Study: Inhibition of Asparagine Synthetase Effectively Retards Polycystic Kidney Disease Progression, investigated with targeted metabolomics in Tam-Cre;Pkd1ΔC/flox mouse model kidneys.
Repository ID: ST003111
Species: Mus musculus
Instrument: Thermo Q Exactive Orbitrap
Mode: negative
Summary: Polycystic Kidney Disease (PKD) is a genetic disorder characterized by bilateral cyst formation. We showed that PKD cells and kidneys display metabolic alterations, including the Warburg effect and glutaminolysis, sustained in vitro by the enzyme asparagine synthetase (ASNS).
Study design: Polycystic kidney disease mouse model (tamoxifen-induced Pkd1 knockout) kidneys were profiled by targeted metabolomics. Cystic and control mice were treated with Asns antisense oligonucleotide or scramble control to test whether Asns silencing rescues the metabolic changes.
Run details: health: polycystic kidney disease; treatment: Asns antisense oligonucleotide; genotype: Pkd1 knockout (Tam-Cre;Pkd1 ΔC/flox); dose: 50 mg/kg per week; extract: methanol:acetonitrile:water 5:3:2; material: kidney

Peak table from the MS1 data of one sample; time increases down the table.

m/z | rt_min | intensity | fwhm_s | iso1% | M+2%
425.364 | 2.26 | 1.4e5 | 4 | - | -
561.438 | 2.26 | 1.2e5 | 12 | - | -
123.902 | 2.26 | 1.2e5 | 15 | - | -
723.981 | 2.26 | 1.1e5 | 4 | 68 | -
207.106 | 2.26 | 8.9e4 | 4 | - | -
459.351 | 2.26 | 8.5e4 | 2 | - | -
887.558 | 2.26 | 8.4e4 | 6 | - | -
447.171 | 2.26 | 8.2e4 | 11 | - | -
375.310 | 2.26 | 1.5e5 | 3 | - | -
368.193 | 2.26 | 1.4e5 | 2 | - | -
723.498 | 2.26 | 9.1e4 | 15 | - | -
259.082 | 2.26 | 7.6e4 | 2 | - | -
302.234 | 2.27 | 3.0e5 | 1 | - | -
515.236 | 2.27 | 9.5e4 | 17 | - | -
97.579 | 2.27 | 7.2e4 | 31 | - | -
125.900 | 2.27 | 6.4e4 | 2 | - | -
397.254 | 2.27 | 6.4e4 | 2 | - | -
97.066 | 2.27 | 6.3e4 | 2 | - | -
132.868 | 2.27 | 6.4e5 | 14 | - | -
327.254 | 2.27 | 4.2e5 | 2 | 15 | -
392.317 | 2.27 | 2.9e5 | 26 | - | -
134.866 | 2.27 | 2.5e5 | 9 | - | -
287.223 | 2.27 | 1.7e5 | 1 | - | -
898.490 | 2.27 | 1.2e5 | 2 | - | -
776.553 | 2.27 | 8.8e4 | 4 | - | -
417.322 | 2.27 | 8.1e4 | 2 | - | -
551.362 | 2.27 | 6.7e4 | 6 | - | -
596.348 | 2.27 | 6.3e4 | 2 | - | -
325.078 | 2.28 | 3.1e5 | 1 | - | -
85.501 | 2.28 | 2.4e5 | 1 | - | -
295.228 | 2.28 | 2.3e5 | 1 | - | -
136.863 | 2.28 | 1.7e5 | 6 | - | -
611.329 | 2.28 | 1.4e5 | 13 | - | -
93.949 | 2.28 | 9.4e4 | 2 | - | -
267.197 | 2.28 | 7.9e4 | 5 | - | -
168.989 | 2.28 | 7.3e4 | 5 | - | -
837.547 | 2.28 | 6.4e4 | 4 | - | -
145.051 | 2.28 | 1.2e5 | 4 | - | -
160.937 | 2.28 | 7.5e4 | 2 | - | -
577.433 | 2.29 | 7.8e4 | 3 | - | -
389.326 | 2.29 | 6.0e5 | 5 | - | -
91.058 | 2.29 | 4.6e5 | 2 | - | -
329.288 | 2.29 | 3.9e5 | 27 | - | -
399.275 | 2.29 | 2.9e5 | 1 | - | -
768.546 | 2.29 | 2.7e5 | 10 | - | -
91.170 | 2.29 | 2.1e5 | 2 | - | -
834.577 | 2.29 | 2.1e5 | 1 | - | -
599.508 | 2.29 | 1.5e5 | 2 | - | -
765.508 | 2.29 | 1.4e5 | 6 | 51 | -
117.933 | 2.29 | 1.3e5 | 10 | - | -
199.061 | 2.29 | 1.2e5 | 11 | - | -
575.417 | 2.29 | 1.1e5 | 3 | - | -
725.996 | 2.29 | 1.1e5 | 6 | 124 | -
588.341 | 2.29 | 9.9e4 | 6 | - | -
896.204 | 2.29 | 9.3e4 | 5 | - | -
393.296 | 2.29 | 9.2e4 | 1 | - | -
589.469 | 2.29 | 8.4e4 | 3 | - | -
586.532 | 2.29 | 7.3e4 | 7 | - | -
903.525 | 2.29 | 6.3e4 | 3 | - | -
419.152 | 2.29 | 2.9e5 | 12 | - | -
389.287 | 2.29 | 2.5e5 | 3 | - | -
525.201 | 2.29 | 2.0e5 | 18 | 36 | -
342.173 | 2.29 | 1.8e5 | 12 | - | -
724.485 | 2.29 | 1.0e5 | 7 | - | -
160.038 | 2.29 | 9.6e4 | 13 | - | -
614.563 | 2.29 | 8.4e4 | 2 | - | -
833.518 | 2.29 | 8.3e4 | 2 | - | -
455.268 | 2.29 | 8.2e4 | 3 | - | -
760.513 | 2.29 | 8.0e4 | 2 | - | -
712.488 | 2.29 | 7.6e4 | 2 | - | -
93.824 | 2.29 | 7.5e4 | 12 | - | -
83.025 | 2.30 | 5.6e5 | 1 | - | -
860.593 | 2.30 | 3.2e5 | 1 | - | -
194.049 | 2.30 | 1.3e5 | 11 | - | -
97.947 | 2.30 | 1.2e5 | 2 | - | -
524.242 | 2.30 | 1.1e5 | 8 | - | -
409.262 | 2.30 | 1.0e5 | 6 | - | -
314.242 | 2.30 | 7.2e4 | 1 | - | -
72.993 | 2.30 | 6.8e4 | 4 | - | -
221.155 | 2.30 | 7.2e5 | 1 | - | -
750.545 | 2.30 | 5.0e5 | 28 | - | -
836.541 | 2.30 | 1.9e5 | 8 | - | -
761.534 | 2.30 | 1.8e5 | 4 | 32 | -
197.155 | 2.30 | 1.4e5 | 4 | - | -
680.478 | 2.30 | 8.3e4 | 11 | - | -
752.551 | 2.30 | 8.1e4 | 2 | - | -
862.433 | 2.30 | 6.3e4 | 2 | - | -
907.534 | 2.31 | 6.2e5 | 2 | 47 | -
129.019 | 2.31 | 1.5e5 | 14 | - | -
527.253 | 2.31 | 9.2e4 | 10 | - | -
84.724 | 2.31 | 7.7e4 | 11 | - | -
291.200 | 2.31 | 6.9e4 | 8 | - | -
426.188 | 2.31 | 3.3e5 | 9 | 19 | -
613.032 | 2.31 | 3.0e5 | 2 | - | -
535.403 | 2.31 | 2.7e5 | 5 | - | -
293.212 | 2.31 | 1.2e5 | 2 | - | -
521.397 | 2.31 | 7.5e4 | 1 | - | -
285.207 | 2.31 | 7.1e4 | 4 | - | -
435.260 | 2.31 | 6.3e4 | 4 | - | -
580.360 | 2.31 | 6.0e4 | 4 | - | -
389.332 | 2.32 | 2.7e5 | 6 | - | -
74.025 | 2.32 | 8.5e4 | 4 | - | -
372.294 | 2.32 | 8.4e4 | 5 | - | -
277.184 | 2.32 | 7.8e4 | 6 | - | -
309.174 | 2.32 | 6.6e4 | 2 | - | -
424.273 | 2.32 | 6.4e4 | 4 | - | -
355.249 | 2.32 | 5.9e4 | 2 | - | -
173.046 | 2.32 | 5.5e5 | 15 | - | -
743.523 | 2.32 | 2.9e5 | 9 | - | -
375.277 | 2.32 | 1.5e5 | 4 | - | -
373.045 | 2.32 | 1.2e5 | 1 | - | -
345.168 | 2.32 | 1.0e5 | 6 | - | -
365.203 | 2.32 | 1.0e5 | 3 | - | -
397.254 | 2.32 | 1.0e5 | 5 | - | -
704.569 | 2.32 | 9.7e4 | 3 | - | -
390.293 | 2.32 | 8.1e4 | 9 | - | -
227.093 | 2.32 | 7.9e4 | 10 | - | -
641.091 | 2.32 | 5.8e4 | 3 | - | -
389.351 | 2.32 | 5.8e4 | 2 | - | -
470.261 | 2.33 | 4.8e5 | 11 | 25 | -
166.994 | 2.33 | 3.3e5 | 70 | - | -
444.245 | 2.33 | 1.9e5 | 8 | - | -
127.040 | 2.33 | 1.0e5 | 9 | - | -
287.114 | 2.33 | 9.9e4 | 5 | - | -
379.244 | 2.33 | 9.6e4 | 3 | - | -
196.028 | 2.33 | 8.0e4 | 7 | - | -
389.256 | 2.33 | 7.5e4 | 6 | - | -
99.045 | 2.33 | 5.9e4 | 4 | - | -
734.477 | 2.33 | 4.5e5 | 2 | 42 | -
794.534 | 2.33 | 1.4e5 | 11 | - | -
393.312 | 2.33 | 1.3e5 | 2 | - | -
469.293 | 2.33 | 1.3e5 | 3 | - | -
355.286 | 2.33 | 9.7e4 | 2 | - | -
780.593 | 2.33 | 8.5e4 | 2 | - | -
156.912 | 2.33 | 8.0e4 | 5 | - | -
199.007 | 2.33 | 7.2e4 | 4 | - | -
115.076 | 2.33 | 7.2e4 | 3 | - | -
467.232 | 2.33 | 1.2e5 | 12 | - | -
95.952 | 2.33 | 1.2e5 | 9 | - | -
596.348 | 2.33 | 8.8e4 | 4 | - | -
212.002 | 2.33 | 8.1e4 | 2 | - | -
327.180 | 2.33 | 7.4e4 | 2 | - | -
491.359 | 2.34 | 3.9e5 | 1 | 27 | -
565.466 | 2.34 | 3.5e5 | 1 | 43 | -
541.375 | 2.34 | 2.0e5 | 1 | - | -
901.544 | 2.34 | 8.9e4 | 3 | - | -
65.015 | 2.34 | 8.7e4 | 2 | - | -
759.566 | 2.34 | 8.2e4 | 3 | - | -
615.360 | 2.34 | 7.3e4 | 2 | - | -
789.549 | 2.34 | 6.8e4 | 2 | - | -
91.282 | 2.34 | 6.4e4 | 1 | - | -
406.263 | 2.34 | 6.2e4 | 2 | - | -
71.014 | 2.35 | 1.3e5 | 8 | - | -
502.284 | 2.35 | 1.3e5 | 3 | - | -
229.072 | 2.35 | 7.7e4 | 1 | - | -
285.244 | 2.35 | 1.5e5 | 3 | - | -
160.937 | 2.35 | 9.3e4 | 4 | - | -
390.295 | 2.35 | 7.8e4 | 3 | - | -
568.982 | 2.36 | 3.0e5 | 1 | - | -
629.003 | 2.36 | 2.9e5 | 1 | - | -
401.141 | 2.36 | 1.6e5 | 4 | - | -
389.335 | 2.36 | 1.2e5 | 6 | - | -
313.165 | 2.36 | 9.4e4 | 11 | - | -
311.296 | 2.36 | 7.5e4 | 3 | - | -
600.204 | 2.36 | 7.5e4 | 2 | - | -
273.186 | 2.36 | 2.9e5 | 2 | - | -
223.170 | 2.36 | 2.1e5 | 1 | - | -
423.074 | 2.36 | 2.0e5 | 1 | - | -
149.010 | 2.36 | 2.0e5 | 1 | - | -
166.040 | 2.36 | 1.6e5 | 1 | - | -
530.469 | 2.36 | 9.6e4 | 2 | - | -
446.242 | 2.36 | 8.3e4 | 11 | - | -
299.259 | 2.36 | 6.7e4 | 5 | - | -
501.282 | 2.37 | 6.2e5 | 4 | - | -
80.917 | 2.37 | 6.1e5 | 44 | - | -
94.981 | 2.37 | 2.5e5 | 5 | - | -
367.285 | 2.37 | 1.5e5 | 4 | - | -
283.228 | 2.37 | 1.1e5 | 11 | - | -
389.325 | 2.37 | 5.0e5 | 5 | - | -
609.057 | 2.37 | 1.1e5 | 1 | - | -
495.318 | 2.37 | 7.3e4 | 3 | - | -
824.543 | 2.37 | 7.2e4 | 2 | - | -
212.002 | 2.37 | 6.5e4 | 1 | - | -
135.971 | 2.37 | 6.1e4 | 2 | - | -
95.280 | 2.38 | 3.3e5 | 2 | - | -
112.955 | 2.38 | 2.3e5 | 11 | - | -
297.280 | 2.38 | 2.2e5 | 4 | - | -
862.608 | 2.38 | 1.8e5 | 1 | 64 | -
136.863 | 2.38 | 1.5e5 | 2 | - | -
95.392 | 2.38 | 1.4e5 | 2 | - | -
112.988 | 2.38 | 1.4e5 | 3 | - | -
725.494 | 2.38 | 9.2e4 | 10 | - | -
277.184 | 2.38 | 8.4e4 | 6 | - | -
427.306 | 2.38 | 8.3e4 | 2 | - | -
327.180 | 2.38 | 8.1e4 | 4 | - | -
862.433 | 2.38 | 6.5e4 | 3 | - | -
409.262 | 2.38 | 6.3e4 | 5 | - | -
627.575 | 2.38 | 6.2e4 | 3 | - | -
524.278 | 2.38 | 5.3e5 | 4 | 29 | -
342.178 | 2.38 | 3.9e5 | 10 | - | -
